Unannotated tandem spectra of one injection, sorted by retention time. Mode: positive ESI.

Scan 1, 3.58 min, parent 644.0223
main peaks, over 15% | 644.013
other peaks, up to 15% | 123.082 136.075 151.042 220.909 271.078 276.057 318.003 322.265 330.050 330.235 470.432 518.006 538.164 571.139 600.482 602.025 641.499

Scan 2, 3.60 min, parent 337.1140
main peaks, over 15% | 149.913 208.098 210.110 230.032 315.144 324.146 325.147 328.127 331.213 335.187 335.220
other peaks, up to 15% | 125.087 149.130 152.934 220.136 253.157 317.140 318.162

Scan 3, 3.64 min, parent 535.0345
main peaks, over 15% | 188.074 201.962 300.997 302.989 348.974 535.035
other peaks, up to 15% | 183.946 233.003 277.982 293.959 294.956 301.975 303.996 311.967 347.969 348.936 349.972 350.972

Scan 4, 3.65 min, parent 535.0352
main peaks, over 15% | 183.951 188.077 302.989 348.980 535.028
other peaks, up to 15% | 86.097 144.082 263.913 294.955 301.989 305.001 311.969 333.165 349.982 451.052 505.608 513.954 533.001

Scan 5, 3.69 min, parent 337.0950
main peaks, over 15% | 84.964 87.046 138.984 149.128 195.040 216.134 219.143 220.086 221.128 236.023 246.927 250.077 259.056 280.098 285.243 291.095 305.084 324.147

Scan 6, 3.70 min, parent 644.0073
main peaks, over 15% | 641.010 644.014
other peaks, up to 15% | 145.030 177.069 320.126 342.075 368.826 397.212 399.187 424.781 434.004 452.900 458.148 485.954 506.657 532.733 548.039 566.007

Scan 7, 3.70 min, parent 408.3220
main peaks, over 15% | 112.084 166.085 324.194 339.229 391.288 408.326
other peaks, up to 15% | 95.056 242.167 246.919 282.108 299.927 308.924 354.248 364.960 370.900 380.249 399.223 401.433

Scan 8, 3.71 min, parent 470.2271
main peaks, over 15% | 285.131 345.144 470.234
other peaks, up to 15% | 121.103 143.121 162.084 173.018 192.121 209.932 257.085 273.125 291.232 348.245 359.276 389.103 399.104 419.346 468.226

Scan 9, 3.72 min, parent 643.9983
main peaks, over 15% | 119.082 160.113 185.048 294.915 328.033 330.181 371.918 408.699 423.070 453.442 475.074 509.595 521.552 580.747 581.980 602.040 604.808 641.910

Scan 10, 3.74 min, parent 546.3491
main peaks, over 15% | 156.074 177.053 271.143 420.222 510.330 546.350
other peaks, up to 15% | 118.994 169.109 225.100 245.958 329.963 354.708 470.497 488.467 511.217 527.244 543.281 544.403

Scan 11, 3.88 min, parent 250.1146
main peaks, over 15% | 182.050 250.111
other peaks, up to 15% | 84.958 89.105 90.892 95.085 105.068 106.000 134.044 152.068 165.082 187.070 197.134 215.026 220.106 232.137 241.131 241.258

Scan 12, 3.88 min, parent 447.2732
main peaks, over 15% | 447.272
other peaks, up to 15% | 156.045 168.088 172.902 188.164 196.053 251.213 291.052 301.111 325.132 332.937 334.069 354.251 379.193 380.996 386.179 418.699 425.496

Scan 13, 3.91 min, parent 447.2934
main peaks, over 15% | 447.297
other peaks, up to 15% | 94.951 135.114 144.076 172.956 173.141 176.036 181.106 185.145 228.013 243.992 291.190 338.133 345.150 404.701 406.811 409.661 445.282

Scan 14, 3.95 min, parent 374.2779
main peaks, over 15% | 355.264 356.266
other peaks, up to 15% | 133.102 145.099 147.116 159.116 171.116 173.134 213.163 245.153 247.174 313.214 337.250 374.277

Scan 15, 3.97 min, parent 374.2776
main peaks, over 15% | 355.264 356.266
other peaks, up to 15% | 86.101 93.069 157.101 159.118 171.115 173.134 185.134 211.146 213.162 221.154 235.173 241.166 245.152 249.301 261.190 349.012

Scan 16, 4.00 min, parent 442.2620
main peaks, over 15% | 442.264
other peaks, up to 15% | 87.005 119.084 131.080 133.109 167.080 177.055 182.090 215.020 233.165 265.160 295.161 324.681 339.223 343.161 354.865 380.195 412.208

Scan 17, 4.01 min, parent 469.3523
main peaks, over 15% | 135.114 143.085 143.105 171.116 185.132 253.196 255.211 271.208 311.241 355.264 361.288 373.278 379.301 397.309 398.305 415.323 416.331 433.333

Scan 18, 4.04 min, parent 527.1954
main peaks, over 15% | 142.932 150.078 195.131 201.157 209.053 217.077 268.851 301.124 318.228 325.298 375.180 387.185 411.218 412.223 427.141 429.238 475.148 527.200

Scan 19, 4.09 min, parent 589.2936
main peaks, over 15% | 343.167 464.222 466.233 589.302
other peaks, up to 15% | 209.116 225.140 249.060 333.183 344.165 346.189 392.194 406.221 411.227 427.214 465.225 467.243 470.996 527.198

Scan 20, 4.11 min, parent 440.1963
main peaks, over 15% | 177.054
other peaks, up to 15% | 86.095 87.021 117.027 139.063 145.030 160.137 160.945 176.986 245.189 291.131 308.076 318.115 325.105 350.911 352.065 411.218 438.367

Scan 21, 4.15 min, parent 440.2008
main peaks, over 15% | 145.029 177.056 227.181 251.176
other peaks, up to 15% | 87.026 117.033 119.085 124.071 129.072 178.059 208.097 228.976 259.015 269.208 277.150 308.071 384.298 423.199

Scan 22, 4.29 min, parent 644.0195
main peaks, over 15% | 644.013
other peaks, up to 15% | 80.054 86.097 107.086 111.044 170.139 199.133 221.117 257.185 331.192 360.197 446.067 476.166 519.998 602.025 609.296 613.083 641.005

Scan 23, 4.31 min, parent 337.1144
main peaks, over 15% | 99.989 166.085 180.098 189.088 189.944 227.122 239.074 255.936 262.098 286.063 287.123 289.110 298.839 301.151 315.074 324.128 330.933 335.214

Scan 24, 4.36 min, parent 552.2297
main peaks, over 15% | 395.226 413.236 431.245 432.249 493.193 511.204 512.204 529.217 530.223
other peaks, up to 15% | 251.094 269.108 367.067 411.220 414.243 415.245 449.257 494.200 531.220

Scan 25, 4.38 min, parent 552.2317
main peaks, over 15% | 395.227 413.237 431.247 493.195 511.197 529.213 530.216
other peaks, up to 15% | 201.164 269.108 396.231 397.268 414.241 432.250 449.255 494.184 512.209 531.221 547.227

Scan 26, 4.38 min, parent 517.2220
main peaks, over 15% | 142.939 517.221
other peaks, up to 15% | 144.936 160.908 160.945 162.110 179.046 190.954 219.121 233.067 240.112 267.207 271.129 357.278 435.253 468.152 472.702 483.212

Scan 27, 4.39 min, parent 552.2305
main peaks, over 15% | 395.227 413.238 431.249 493.192 511.204 529.215 530.214
other peaks, up to 15% | 396.219 414.198 414.241 432.252 449.258 494.200 496.207 512.209 513.200 529.114 531.232

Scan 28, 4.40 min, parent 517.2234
main peaks, over 15% | 142.938 517.223
other peaks, up to 15% | 144.931 149.129 160.946 167.079 174.027 229.126 245.158 248.107 292.953 351.098 357.278 364.206 384.337 432.074 452.209 515.343

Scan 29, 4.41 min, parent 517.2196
main peaks, over 15% | 142.938 517.217
other peaks, up to 15% | 117.067 117.998 162.115 209.023 260.086 308.927 313.103 321.261 333.921 343.195 355.057 357.280 358.285 372.072 395.181 514.408

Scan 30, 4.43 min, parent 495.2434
main peaks, over 15% | 397.271 398.279 483.274
other peaks, up to 15% | 225.103 269.110 278.942 353.168 357.289 361.200 380.277 398.196 440.145 441.104 447.225 465.190 465.256 479.246 479.305

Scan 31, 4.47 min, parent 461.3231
main peaks, over 15% | 461.328
other peaks, up to 15% | 96.044 99.042 173.120 231.054 282.151 294.903 319.982 339.223 363.288 383.051 387.226 409.268 411.296 428.881 429.770 440.808 458.307

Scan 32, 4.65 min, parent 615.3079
main peaks, over 15% | 154.935 172.943 202.083 212.918 213.971 313.152 314.141 395.227 413.245 431.248 490.236 493.192 511.202 512.195 529.209 530.222 552.224 613.300

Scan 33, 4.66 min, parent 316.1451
main peaks, over 15% | 149.058 180.103 303.168
other peaks, up to 15% | 120.079 124.082 166.094 169.976 176.867 181.099 196.066 204.033 222.046 240.055 258.064 264.166 289.144 304.181 316.143

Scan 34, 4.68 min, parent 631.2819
main peaks, over 15% | 347.128 365.138 401.144 508.215 629.264 631.284
other peaks, up to 15% | 180.105 222.043 240.059 303.173 329.124 359.133 366.133 377.138 387.127 506.201 507.203 524.201

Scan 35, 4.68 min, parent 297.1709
main peaks, over 15% | 125.083 126.093 131.073 154.076 164.070 166.086 180.102 235.132 295.257
other peaks, up to 15% | 120.078 122.103 124.074 163.086 172.088 179.094 181.103 271.141 297.170

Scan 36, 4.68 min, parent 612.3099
main peaks, over 15% | 180.102 202.084 303.172 313.152 314.158 325.153 490.231
other peaks, up to 15% | 124.075 146.057 203.088 281.161 304.175 311.134 343.168 347.128 365.145 366.153 367.162

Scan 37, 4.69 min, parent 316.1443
main peaks, over 15% | 180.103 181.107 240.054 303.169
other peaks, up to 15% | 105.049 120.083 122.063 124.074 149.057 178.052 196.065 204.034 222.046 242.070 246.151 256.287 258.062 304.171

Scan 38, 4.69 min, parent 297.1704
main peaks, over 15% | 125.083 126.090 131.073 134.098 154.077 166.087 180.102 235.129 291.168
other peaks, up to 15% | 110.059 120.080 140.077 164.072 172.084 179.093 197.091 225.129 295.260

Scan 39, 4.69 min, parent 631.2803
main peaks, over 15% | 180.103 347.129 365.138 631.284
other peaks, up to 15% | 204.028 236.063 254.070 303.177 329.120 348.141 355.138 359.125 377.142 400.131 452.188 506.199 508.210 629.267

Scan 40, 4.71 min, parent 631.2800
main peaks, over 15% | 347.126 365.142 366.147 631.282
other peaks, up to 15% | 124.078 180.102 240.055 254.065 303.161 329.110 345.152 348.132 377.133 399.127 401.152 499.128 508.209 629.258

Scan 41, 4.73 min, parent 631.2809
main peaks, over 15% | 240.059 329.121 347.127 365.138 631.282
other peaks, up to 15% | 234.946 253.917 254.070 345.148 359.126 366.142 401.138 508.201 509.219 512.655 553.227 567.669 629.267

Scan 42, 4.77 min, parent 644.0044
main peaks, over 15% | 644.012
other peaks, up to 15% | 130.069 210.010 214.067 245.918 287.046 317.087 363.082 408.998 414.955 454.270 493.278 519.054 521.000 559.939 565.225 595.153 641.007

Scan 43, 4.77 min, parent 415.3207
main peaks, over 15% | 105.066 130.066 154.089 173.143 399.258 415.314
other peaks, up to 15% | 149.060 171.094 187.072 201.162 237.149 274.910 289.021 325.148 339.245 376.022 397.319 399.324

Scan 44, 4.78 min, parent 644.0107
main peaks, over 15% | 644.011
other peaks, up to 15% | 107.043 212.918 250.013 353.679 486.479 487.033 502.992 518.006 538.451 574.376 594.933 597.524 626.739 639.741 641.028 641.515 642.314

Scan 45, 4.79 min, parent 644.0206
main peaks, over 15% | 644.012
other peaks, up to 15% | 86.099 118.000 160.051 180.074 221.938 226.010 228.010 295.998 394.147 416.130 419.086 461.326 597.024 602.013 610.422 615.073 638.229

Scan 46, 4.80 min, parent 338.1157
main peaks, over 15% | 166.090 168.000 178.053 180.103 195.914 205.123 209.103 222.056 241.063 252.947 258.062 297.106 298.723 303.164 304.175 306.216 314.661 316.155

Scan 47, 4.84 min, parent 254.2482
main peaks, over 15% | 254.250
other peaks, up to 15% | 81.073 86.989 107.089 125.030 134.977 135.113 167.138 174.002 189.938 215.126 224.233 226.039 231.913 232.877 237.190 239.181 245.062

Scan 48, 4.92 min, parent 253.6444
main peaks, over 15% | 83.084 95.086 97.063 111.114 128.982 155.113 162.112 178.024 178.110 181.090 185.004 224.129 224.240 226.133 233.126 236.217 245.771

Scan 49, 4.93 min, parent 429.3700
main peaks, over 15% | 84.083 411.357 414.316 429.370
other peaks, up to 15% | 86.094 112.989 129.099 130.092 158.023 185.136 254.109 256.008 269.880 279.105 323.079 346.872 373.228 414.252

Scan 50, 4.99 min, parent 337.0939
main peaks, over 15% | 86.992 135.122 165.089 173.125 180.101 209.073 240.056 255.101 265.125 273.963 280.738 293.134 297.153 299.117 307.266 314.085 319.107 331.221

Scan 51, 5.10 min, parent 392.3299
main peaks, over 15% | 85.028 95.064 112.086 376.336 377.338 390.260
other peaks, up to 15% | 83.058 95.082 118.089 137.136 225.988 286.996 297.136 303.110 314.997 343.154 351.948 374.275

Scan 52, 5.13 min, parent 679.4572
main peaks, over 15% | 679.461
other peaks, up to 15% | 102.090 136.011 149.018 182.897 189.013 244.096 254.131 299.155 335.003 335.220 491.001 565.928 585.583 609.790 630.036 632.751 638.005

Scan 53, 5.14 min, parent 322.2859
main peaks, over 15% | 322.289
other peaks, up to 15% | 91.057 95.060 112.084 135.115 167.082 193.095 194.950 211.894 227.121 234.872 246.054 260.124 263.075 269.002 274.988 299.192 306.288

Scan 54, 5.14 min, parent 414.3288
main peaks, over 15% | 81.072 99.986 119.084 192.050 234.066 236.240 333.831 339.892 348.939 353.023 365.122 371.766 373.033 385.849 386.056 389.261 397.729 412.298

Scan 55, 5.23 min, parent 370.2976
main peaks, over 15% | 85.025 268.269 311.220 370.298
other peaks, up to 15% | 83.085 100.058 156.998 161.140 168.991 308.233 308.972 309.190 319.991 328.999 350.151 358.960 360.036 368.286

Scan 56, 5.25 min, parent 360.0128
main peaks, over 15% | 358.289
other peaks, up to 15% | 85.036 104.998 109.100 114.096 134.064 148.081 168.094 173.097 174.036 176.155 229.157 263.117 290.881 312.948 337.199 346.917 351.039

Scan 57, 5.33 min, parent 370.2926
main peaks, over 15% | 85.028 268.268 321.019 370.294
other peaks, up to 15% | 82.019 119.111 149.142 212.913 264.182 274.935 281.252 310.193 313.935 330.907 345.041 348.738 349.002 368.274

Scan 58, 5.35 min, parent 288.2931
main peaks, over 15% | 270.278 271.286 288.293
other peaks, up to 15% | 81.069 122.057 123.116 174.964 188.976 201.108 204.889 245.990 251.260 256.253 257.267 258.930 270.191 278.189 278.926

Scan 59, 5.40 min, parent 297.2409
main peaks, over 15% | 282.278
other peaks, up to 15% | 97.100 138.066 141.129 143.073 144.102 156.174 189.009 219.100 233.219 235.145 249.155 252.266 254.062 261.194 264.271 265.245 273.955

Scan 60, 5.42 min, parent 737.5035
main peaks, over 15% | 737.504
other peaks, up to 15% | 120.079 185.083 255.025 268.900 293.280 299.120 401.243 426.443 428.198 505.342 537.038 572.323 577.034 651.996 654.886 687.920 735.562

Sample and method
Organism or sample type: Homo sapiens
MS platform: impact
Study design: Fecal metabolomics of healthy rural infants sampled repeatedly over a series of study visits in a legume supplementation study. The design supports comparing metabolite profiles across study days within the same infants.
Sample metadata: material: feces; time: day 12; clinical group: healthy; method: C18 reverse phase, ESI positive, Maxis Impact HD; extract: ethanol-water (9:1)
Dataset: Malawi Legume Study
Accession: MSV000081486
